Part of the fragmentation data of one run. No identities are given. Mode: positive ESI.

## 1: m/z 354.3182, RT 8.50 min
-----
[77.007,264]
[80.949,150]
[117.073,371]
[131.053,121]
[133.068,139]
[135.085,136]
[149.016,121]
[151.153,178]
[182.124,128]
[202.906,168]
[231.092,125]
[250.959,161]
[295.283,203]
[313.291,396]
[325.194,143]
[331.306,999]
[332.020,146]
[332.301,360]
-----

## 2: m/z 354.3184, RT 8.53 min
-----
[75.026,226]
[95.019,206]
[99.063,226]
[111.064,171]
[139.000,206]
[147.081,236]
[231.147,186]
[259.061,181]
[280.964,201]
[281.102,216]
[284.968,201]
[299.127,171]
[313.302,256]
[314.307,171]
[316.162,176]
[331.301,999]
[348.986,206]
[354.317,708]
-----

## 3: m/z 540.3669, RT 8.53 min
-----
[104.109,543]
[139.007,184]
[150.969,188]
[184.074,599]
[188.008,204]
[250.912,176]
[367.233,164]
[369.949,160]
[381.161,188]
[451.028,204]
[451.490,172]
[490.720,192]
[498.488,651]
[505.792,180]
[507.492,999]
[522.358,168]
[538.359,204]
[540.375,827]
-----

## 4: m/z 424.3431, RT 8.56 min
-----
[83.020,93]
[83.049,102]
[85.029,105]
[133.065,99]
[146.100,109]
[151.006,109]
[162.918,99]
[169.087,179]
[184.929,105]
[206.901,112]
[226.888,93]
[263.239,134]
[296.841,102]
[297.211,124]
[330.009,109]
[339.993,121]
[357.230,102]
[424.340,999]
-----

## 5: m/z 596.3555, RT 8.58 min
-----
[86.095,47]
[104.108,126]
[125.002,130]
[184.074,999]
[596.355,569]
-----

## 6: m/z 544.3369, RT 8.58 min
-----
[86.097,120]
[104.109,484]
[146.982,86]
[176.989,32]
[184.075,160]
[210.944,41]
[339.296,86]
[485.264,616]
[485.778,38]
[486.266,86]
[487.274,55]
[507.499,114]
[516.495,33]
[541.325,193]
[541.829,163]
[542.346,43]
[542.836,38]
[544.335,999]
-----

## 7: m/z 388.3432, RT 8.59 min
-----
[129.092,999]
[130.094,106]
[151.114,43]
[227.021,40]
[388.340,652]
-----

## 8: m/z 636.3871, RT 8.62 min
-----
[86.103,58]
[124.999,51]
[146.020,39]
[173.099,47]
[184.075,903]
[185.076,63]
[195.888,39]
[202.943,40]
[238.970,55]
[314.281,52]
[321.176,39]
[361.235,47]
[444.741,42]
[451.185,48]
[558.713,52]
[633.355,124]
[634.372,72]
[636.384,999]
-----

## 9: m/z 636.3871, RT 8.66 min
-----
[125.002,87]
[166.064,50]
[184.073,999]
[185.078,44]
[618.382,42]
[636.385,855]
-----

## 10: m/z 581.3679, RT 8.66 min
-----
[85.105,146]
[125.000,146]
[169.017,105]
[184.074,999]
[185.076,105]
[206.078,105]
[231.101,126]
[243.117,111]
[244.062,111]
[248.065,111]
[293.802,114]
[309.133,105]
[313.112,158]
[412.774,120]
[548.507,155]
[578.018,131]
[579.150,143]
[581.374,882]
-----

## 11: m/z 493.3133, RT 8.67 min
-----
[125.000,44]
[140.068,40]
[171.105,41]
[172.035,51]
[172.072,44]
[184.072,146]
[283.154,48]
[287.044,40]
[294.971,42]
[326.708,49]
[352.930,40]
[390.938,47]
[446.915,46]
[467.224,44]
[477.877,41]
[484.221,47]
[491.251,53]
[493.314,999]
-----

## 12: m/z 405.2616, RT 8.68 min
-----
[81.069,117]
[88.044,114]
[131.061,109]
[132.047,112]
[160.064,86]
[169.022,92]
[174.116,92]
[177.129,137]
[184.071,84]
[218.968,86]
[234.932,84]
[262.257,84]
[306.187,92]
[330.798,97]
[351.821,86]
[363.120,89]
[403.194,112]
[405.264,999]
-----

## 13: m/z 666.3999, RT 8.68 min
-----
[99.981,70]
[162.067,61]
[163.081,67]
[179.106,61]
[184.075,999]
[185.073,121]
[191.127,61]
[196.106,75]
[284.992,61]
[303.120,82]
[326.139,74]
[330.872,75]
[453.713,69]
[465.771,74]
[521.044,120]
[648.391,97]
[664.391,111]
[666.397,619]
-----

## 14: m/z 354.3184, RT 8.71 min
-----
[75.028,161]
[77.006,172]
[96.079,232]
[97.103,232]
[98.987,232]
[99.059,166]
[115.058,177]
[123.085,232]
[131.001,197]
[185.116,232]
[230.142,197]
[254.255,161]
[254.930,161]
[309.904,187]
[331.304,999]
[336.337,177]
[338.136,207]
[339.224,172]
-----

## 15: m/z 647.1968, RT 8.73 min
-----
[86.097,63]
[125.001,175]
[184.073,999]
[472.144,51]
[539.529,43]
[647.193,74]
-----

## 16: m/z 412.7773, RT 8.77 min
-----
[85.027,172]
[119.088,491]
[157.091,225]
[163.020,199]
[184.074,186]
[263.124,287]
[279.155,279]
[320.683,221]
[325.143,172]
[337.204,999]
[338.201,292]
[341.180,195]
[347.242,212]
[355.228,230]
[362.974,172]
[377.434,186]
[384.119,221]
[397.197,212]
-----

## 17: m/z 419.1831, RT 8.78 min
-----
[123.042,65]
[184.072,56]
[197.088,151]
[221.055,72]
[222.879,61]
[235.178,59]
[256.011,61]
[260.170,65]
[284.048,63]
[320.262,59]
[336.167,63]
[343.196,67]
[354.167,59]
[359.260,65]
[360.328,59]
[379.122,59]
[408.794,63]
[419.180,999]
-----

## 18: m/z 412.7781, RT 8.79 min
-----
[86.099,210]
[119.085,395]
[121.013,200]
[123.086,210]
[127.054,195]
[135.083,497]
[184.073,380]
[236.082,219]
[241.103,210]
[299.924,195]
[337.207,999]
[354.680,292]
[355.217,219]
[364.696,224]
[365.683,244]
[373.892,229]
[411.103,195]
[412.774,200]
-----

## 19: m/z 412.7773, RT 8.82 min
-----
[83.087,222]
[96.924,199]
[114.057,199]
[137.001,190]
[137.057,222]
[161.100,171]
[163.018,301]
[179.104,231]
[179.131,236]
[295.261,199]
[319.192,222]
[328.882,259]
[337.208,999]
[339.228,259]
[341.230,176]
[355.205,176]
[365.217,190]
[411.088,231]
-----

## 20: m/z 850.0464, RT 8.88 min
-----
[134.090,84]
[184.073,700]
[194.001,103]
[227.921,110]
[236.964,100]
[246.924,126]
[250.918,108]
[319.933,121]
[344.003,94]
[584.950,151]
[695.992,112]
[807.929,98]
[808.002,999]
[809.002,384]
[809.066,92]
[810.012,94]
[829.536,92]
[850.049,149]
-----

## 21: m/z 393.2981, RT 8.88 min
-----
[83.087,93]
[113.024,98]
[124.030,87]
[176.889,96]
[204.925,120]
[212.141,101]
[223.071,90]
[241.146,109]
[285.066,76]
[301.137,79]
[307.164,169]
[319.019,101]
[320.960,90]
[362.654,117]
[373.137,120]
[385.916,123]
[391.244,188]
[393.297,999]
-----

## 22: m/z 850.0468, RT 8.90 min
-----
[138.058,52]
[146.983,59]
[165.941,63]
[166.998,53]
[167.941,53]
[182.968,53]
[184.073,207]
[185.951,57]
[234.977,62]
[246.918,83]
[254.975,50]
[265.959,53]
[543.967,51]
[675.985,73]
[808.003,999]
[809.005,245]
[846.487,55]
[850.045,113]
-----

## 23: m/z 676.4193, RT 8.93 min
-----
[86.097,74]
[184.074,999]
[185.077,84]
[676.417,615]
-----

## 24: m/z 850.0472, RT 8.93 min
-----
[167.940,82]
[184.072,219]
[216.955,69]
[227.926,113]
[335.181,65]
[340.941,62]
[359.956,81]
[463.016,67]
[469.002,59]
[515.903,65]
[675.977,73]
[677.982,75]
[708.356,73]
[808.003,999]
[809.002,145]
[846.519,74]
[848.541,104]
[850.053,133]
-----

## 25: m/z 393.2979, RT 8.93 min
-----
[142.091,96]
[149.025,80]
[149.093,82]
[175.014,72]
[184.074,84]
[190.990,66]
[193.931,78]
[204.064,76]
[213.043,68]
[215.064,70]
[221.070,66]
[242.080,66]
[266.076,68]
[325.168,68]
[327.187,70]
[385.833,101]
[391.319,90]
[393.298,999]
-----

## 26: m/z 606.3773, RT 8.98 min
-----
[98.986,58]
[123.044,63]
[124.999,79]
[139.079,85]
[146.092,59]
[147.103,58]
[162.945,62]
[166.058,69]
[184.073,999]
[209.082,66]
[478.350,63]
[486.728,58]
[515.001,63]
[544.136,76]
[585.183,62]
[585.822,59]
[591.343,59]
[606.376,979]
-----

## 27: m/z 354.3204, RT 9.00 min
-----
[77.007,122]
[147.090,133]
[150.064,157]
[203.158,112]
[204.987,112]
[208.924,105]
[230.137,164]
[231.943,115]
[251.238,119]
[251.273,119]
[309.079,136]
[311.120,105]
[313.295,402]
[319.270,129]
[319.739,217]
[330.902,115]
[331.304,999]
[349.310,108]
-----

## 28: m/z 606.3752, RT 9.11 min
-----
[81.072,169]
[164.930,144]
[184.076,999]
[189.049,125]
[194.161,147]
[257.151,125]
[266.994,122]
[280.860,119]
[293.171,119]
[309.125,115]
[373.700,134]
[381.242,125]
[425.768,115]
[466.775,194]
[520.346,137]
[603.361,119]
[604.406,119]
[606.374,883]
-----

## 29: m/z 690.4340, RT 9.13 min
-----
[104.107,45]
[116.973,40]
[166.062,69]
[184.076,999]
[185.076,105]
[209.082,43]
[329.166,41]
[375.185,45]
[465.883,40]
[490.261,42]
[548.975,48]
[565.325,43]
[669.369,43]
[686.414,41]
[687.446,43]
[688.372,40]
[690.431,240]
-----

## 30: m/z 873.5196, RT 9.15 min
-----
[104.104,86]
[146.982,50]
[184.074,300]
[204.030,57]
[227.057,50]
[248.074,53]
[286.039,58]
[315.144,50]
[353.979,55]
[361.961,54]
[397.068,71]
[400.701,62]
[432.198,52]
[487.271,69]
[620.280,66]
[869.562,97]
[870.544,145]
[873.518,999]
-----

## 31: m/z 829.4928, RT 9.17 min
-----
[86.099,39]
[104.106,64]
[184.074,372]
[214.122,31]
[264.970,33]
[271.156,56]
[296.959,33]
[360.088,33]
[375.073,34]
[487.257,30]
[546.348,63]
[552.273,30]
[582.316,39]
[766.419,29]
[786.615,40]
[825.563,104]
[826.545,43]
[829.497,999]
-----

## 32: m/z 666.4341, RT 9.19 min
-----
[104.106,46]
[124.998,59]
[184.074,999]
[546.353,61]
[664.399,59]
[666.433,564]
-----

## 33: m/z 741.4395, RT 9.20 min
-----
[115.042,25]
[125.019,23]
[139.061,24]
[167.065,23]
[184.072,167]
[227.091,50]
[287.144,28]
[296.174,27]
[299.675,42]
[331.133,53]
[375.251,28]
[562.322,25]
[584.264,32]
[669.341,26]
[737.487,48]
[738.482,44]
[739.488,44]
[741.442,999]
-----

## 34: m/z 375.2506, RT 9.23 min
-----
[77.007,62]
[99.083,62]
[115.083,78]
[172.981,83]
[184.089,72]
[189.162,66]
[193.099,74]
[238.960,62]
[245.004,68]
[247.935,68]
[251.961,66]
[252.135,68]
[254.908,128]
[289.931,103]
[298.704,78]
[355.001,62]
[356.682,76]
[375.252,999]
-----

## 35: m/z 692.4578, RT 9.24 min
-----
[125.003,132]
[161.095,76]
[165.085,70]
[168.036,73]
[184.074,999]
[185.077,83]
[205.111,146]
[227.093,114]
[233.191,149]
[234.202,78]
[239.059,73]
[293.177,75]
[315.170,80]
[341.398,76]
[431.190,81]
[675.427,75]
[690.421,80]
[692.465,818]
-----

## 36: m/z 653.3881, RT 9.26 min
-----
[135.067,18]
[166.094,18]
[184.074,107]
[211.097,18]
[227.088,18]
[271.156,30]
[281.223,18]
[302.866,22]
[351.198,18]
[423.179,20]
[541.279,22]
[573.175,21]
[593.198,18]
[604.313,19]
[649.443,21]
[650.346,21]
[650.442,53]
[653.387,999]
-----

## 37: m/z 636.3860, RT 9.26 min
-----
[89.063,79]
[90.064,42]
[115.041,45]
[125.001,66]
[183.839,48]
[184.074,999]
[185.076,73]
[227.111,41]
[412.774,48]
[585.760,42]
[634.401,60]
[636.386,531]
-----

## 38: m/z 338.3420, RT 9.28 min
-----
[84.959,146]
[86.062,116]
[95.088,194]
[126.099,116]
[131.007,140]
[144.988,113]
[149.013,122]
[175.089,140]
[179.148,119]
[189.141,140]
[191.182,125]
[212.873,128]
[230.931,116]
[249.182,122]
[305.322,113]
[321.315,203]
[334.870,197]
[338.341,999]
-----

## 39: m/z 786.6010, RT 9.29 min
-----
[125.000,61]
[184.074,999]
[185.077,62]
[786.599,504]
-----

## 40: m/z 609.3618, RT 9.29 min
-----
[89.061,15]
[104.107,13]
[133.088,13]
[146.988,13]
[172.036,13]
[184.073,105]
[187.070,15]
[199.056,30]
[216.060,13]
[271.117,34]
[332.154,20]
[360.199,13]
[436.954,13]
[467.334,18]
[487.292,13]
[606.418,52]
[607.422,15]
[609.363,999]
-----

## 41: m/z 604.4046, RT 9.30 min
-----
[89.061,132]
[90.062,62]
[95.085,54]
[121.067,123]
[125.001,57]
[162.082,54]
[184.072,133]
[205.107,72]
[227.095,76]
[233.187,95]
[277.210,61]
[295.103,50]
[315.179,55]
[476.371,55]
[537.265,55]
[602.380,50]
[602.704,54]
[604.409,999]
-----

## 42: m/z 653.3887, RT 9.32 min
-----
[86.098,63]
[89.058,77]
[123.041,61]
[184.074,373]
[227.089,84]
[257.820,76]
[266.983,77]
[271.147,108]
[360.177,66]
[486.752,63]
[497.818,63]
[501.252,66]
[524.897,74]
[611.378,66]
[650.343,68]
[650.420,87]
[651.413,168]
[653.390,999]
-----

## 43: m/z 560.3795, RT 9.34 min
-----
[89.062,132]
[119.051,110]
[121.065,220]
[175.997,61]
[187.130,64]
[215.126,60]
[233.194,127]
[277.224,190]
[305.248,60]
[309.198,118]
[359.213,74]
[403.229,190]
[404.230,77]
[428.227,64]
[447.291,64]
[515.357,99]
[548.026,64]
[560.379,999]
-----

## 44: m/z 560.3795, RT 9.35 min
-----
[154.130,208]
[161.103,140]
[178.125,196]
[185.079,188]
[193.037,156]
[209.127,300]
[233.196,260]
[275.238,144]
[309.172,136]
[318.991,136]
[387.712,144]
[423.302,152]
[442.975,156]
[503.282,200]
[507.254,152]
[515.365,232]
[544.773,140]
[560.377,999]
-----

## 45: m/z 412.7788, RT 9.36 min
-----
[85.104,115]
[86.097,276]
[125.025,161]
[151.115,158]
[163.018,144]
[184.074,245]
[201.125,118]
[217.983,112]
[319.197,302]
[320.208,190]
[323.228,127]
[337.118,112]
[337.205,999]
[338.208,380]
[339.218,250]
[355.210,170]
[357.219,115]
[359.243,334]
-----

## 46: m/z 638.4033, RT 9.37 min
-----
[86.096,42]
[184.074,999]
[185.077,86]
[636.415,44]
[638.403,423]
-----

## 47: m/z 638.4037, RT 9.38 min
-----
[125.000,56]
[184.074,999]
[185.076,50]
[636.421,91]
[638.402,569]
-----

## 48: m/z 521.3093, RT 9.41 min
-----
[115.075,63]
[131.001,50]
[142.936,59]
[169.025,54]
[184.073,268]
[184.103,57]
[298.312,64]
[337.213,57]
[345.192,50]
[389.232,50]
[399.094,50]
[416.050,64]
[424.066,59]
[444.772,52]
[498.491,75]
[498.513,70]
[519.181,53]
[521.309,999]
-----

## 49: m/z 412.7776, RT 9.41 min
-----
[86.097,562]
[121.022,199]
[124.999,350]
[129.090,359]
[135.081,164]
[135.117,147]
[153.131,138]
[163.016,355]
[166.069,173]
[184.072,285]
[196.083,160]
[229.100,169]
[231.025,177]
[319.194,696]
[320.200,225]
[337.203,999]
[341.213,190]
[383.706,195]
-----

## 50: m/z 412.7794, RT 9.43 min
-----
[86.098,442]
[119.081,136]
[137.052,126]
[157.019,133]
[166.038,129]
[171.097,160]
[181.033,150]
[184.074,289]
[187.029,126]
[299.852,129]
[319.194,320]
[328.918,133]
[337.208,999]
[338.212,320]
[339.201,200]
[354.033,143]
[355.214,170]
[365.240,143]
-----

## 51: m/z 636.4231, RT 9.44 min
-----
[125.001,143]
[184.074,999]
[185.076,129]
[636.422,570]
-----

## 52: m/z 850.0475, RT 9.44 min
-----
[104.111,160]
[184.074,716]
[209.109,61]
[245.931,80]
[452.940,64]
[477.227,58]
[573.169,63]
[583.980,83]
[594.219,58]
[674.847,77]
[675.971,200]
[807.998,999]
[808.689,63]
[808.983,94]
[809.015,141]
[848.369,60]
[848.499,94]
[850.038,258]
-----

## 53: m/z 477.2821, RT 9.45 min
-----
[123.079,68]
[129.091,62]
[137.010,61]
[178.139,78]
[223.063,62]
[324.677,56]
[339.284,58]
[355.212,64]
[364.664,67]
[418.201,62]
[422.246,81]
[435.132,62]
[436.769,65]
[461.322,59]
[474.351,62]
[475.147,56]
[475.340,100]
[477.281,999]
-----

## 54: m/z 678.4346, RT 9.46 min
-----
[86.099,41]
[125.001,64]
[184.073,999]
[185.079,45]
[678.432,535]
-----

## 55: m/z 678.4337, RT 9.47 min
-----
[125.001,44]
[184.074,999]
[185.082,55]
[678.433,667]
-----

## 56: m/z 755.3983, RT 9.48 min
-----
[98.984,48]
[102.067,40]
[184.074,999]
[255.117,43]
[264.270,76]
[322.663,53]
[341.305,337]
[342.309,92]
[343.326,41]
[356.220,48]
[477.354,77]
[495.361,60]
[576.895,40]
[616.258,41]
[752.476,62]
-----

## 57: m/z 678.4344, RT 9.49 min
-----
[184.074,999]
[185.074,43]
[186.078,55]
[678.433,592]
-----

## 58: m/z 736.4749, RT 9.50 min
-----
[86.097,54]
[125.004,95]
[178.051,58]
[184.073,999]
[185.078,127]
[239.025,70]
[285.059,69]
[287.109,54]
[309.167,53]
[477.353,172]
[478.322,59]
[478.357,59]
[668.067,71]
[693.696,61]
[715.437,63]
[733.523,65]
[734.452,205]
[734.562,148]
-----

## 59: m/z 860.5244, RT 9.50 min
-----
[125.000,76]
[156.093,59]
[184.075,999]
[283.015,76]
[319.186,61]
[376.863,64]
[419.238,67]
[445.239,66]
[498.295,56]
[503.327,61]
[576.256,58]
[578.281,61]
[580.324,61]
[601.517,123]
[603.540,64]
[605.555,81]
[677.978,56]
[818.283,92]
-----

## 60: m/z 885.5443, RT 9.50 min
-----
[104.108,86]
[136.932,97]
[184.073,999]
[201.156,119]
[292.727,94]
[318.035,83]
[318.996,108]
[333.111,110]
[339.285,132]
[376.316,83]
[528.833,83]
[625.323,86]
[625.518,404]
[626.521,132]
[627.519,86]
[628.533,112]
[629.547,114]
[703.465,83]
-----

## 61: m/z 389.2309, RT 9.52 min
-----
[77.007,133]
[86.097,72]
[119.049,84]
[139.991,86]
[172.941,63]
[201.163,82]
[223.057,59]
[248.068,65]
[250.978,100]
[267.237,78]
[313.205,67]
[332.839,61]
[333.066,69]
[360.216,78]
[367.790,63]
[369.154,65]
[371.156,78]
[389.228,999]
-----

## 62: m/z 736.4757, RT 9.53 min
-----
[86.099,108]
[121.031,61]
[125.001,146]
[184.075,999]
[185.078,203]
[237.143,46]
[288.296,46]
[369.185,46]
[393.162,45]
[395.164,46]
[477.364,99]
[479.356,72]
[553.419,60]
[709.911,73]
[733.459,70]
[734.412,75]
[734.475,45]
[736.474,203]
-----

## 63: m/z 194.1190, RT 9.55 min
-----
[129.074,162]
[134.926,139]
[135.047,417]
[136.055,123]
[136.083,54]
[169.961,154]
[194.119,999]
-----

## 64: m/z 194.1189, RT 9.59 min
-----
[107.957,81]
[108.028,138]
[134.887,42]
[135.046,253]
[138.065,126]
[139.038,117]
[152.973,111]
[169.966,141]
[194.119,999]
-----

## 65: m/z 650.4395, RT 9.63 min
-----
[86.098,141]
[125.002,163]
[184.073,999]
[185.074,52]
[648.428,100]
[650.437,598]
-----

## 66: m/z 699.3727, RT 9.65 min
-----
[81.032,43]
[85.099,43]
[125.000,107]
[147.103,56]
[173.086,45]
[184.074,538]
[271.155,50]
[284.214,52]
[319.194,51]
[367.238,42]
[378.213,75]
[396.316,43]
[421.321,44]
[439.344,999]
[440.346,236]
[441.344,52]
[506.153,41]
[697.416,341]
-----

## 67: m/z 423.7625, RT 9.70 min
-----
[125.000,330]
[181.030,171]
[184.073,643]
[187.061,167]
[223.098,206]
[229.092,180]
[251.087,184]
[335.164,206]
[336.169,304]
[337.165,223]
[349.165,189]
[365.193,193]
[369.199,575]
[371.708,176]
[374.823,184]
[387.208,596]
[419.224,201]
[423.762,999]
-----

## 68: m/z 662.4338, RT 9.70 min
-----
[86.096,63]
[124.999,60]
[184.074,999]
[185.077,56]
[662.436,398]
-----

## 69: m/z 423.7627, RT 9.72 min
-----
[163.014,428]
[179.011,139]
[218.083,196]
[238.000,232]
[243.061,185]
[245.027,185]
[247.002,175]
[294.970,136]
[296.145,146]
[313.196,161]
[334.176,143]
[351.181,307]
[369.198,225]
[387.204,421]
[403.197,143]
[408.234,171]
[419.260,203]
[423.760,999]
-----

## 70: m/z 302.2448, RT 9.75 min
-----
[101.066,155]
[113.137,160]
[151.982,160]
[163.079,128]
[188.944,114]
[196.052,132]
[225.044,128]
[273.306,178]
[287.183,100]
[300.292,876]
[302.245,999]
-----

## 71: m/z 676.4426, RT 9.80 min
-----
[125.000,86]
[184.074,999]
[185.072,42]
[674.441,69]
[676.451,198]
-----

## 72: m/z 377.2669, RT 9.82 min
-----
[89.060,116]
[97.066,95]
[123.044,53]
[129.026,92]
[133.085,98]
[145.097,92]
[149.061,69]
[174.021,103]
[181.080,92]
[195.116,119]
[259.179,108]
[305.173,69]
[317.032,63]
[330.264,132]
[334.214,87]
[345.239,50]
[356.833,37]
[377.263,999]
-----

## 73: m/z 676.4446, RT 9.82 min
-----
[86.097,48]
[125.000,84]
[184.073,999]
[676.450,219]
-----

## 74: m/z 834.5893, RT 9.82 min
-----
[184.074,999]
[185.077,61]
[575.506,170]
[651.532,40]
[834.588,244]
-----

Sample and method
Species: Mus musculus
Instrument: maXis 4G
Preparation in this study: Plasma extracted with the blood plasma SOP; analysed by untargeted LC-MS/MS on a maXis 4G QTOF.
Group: specific-pathogen-free mouse
Title: Nobel twin study blood plasma
Keywords: blood, serum, twins, NAFLD, Cirrhosis
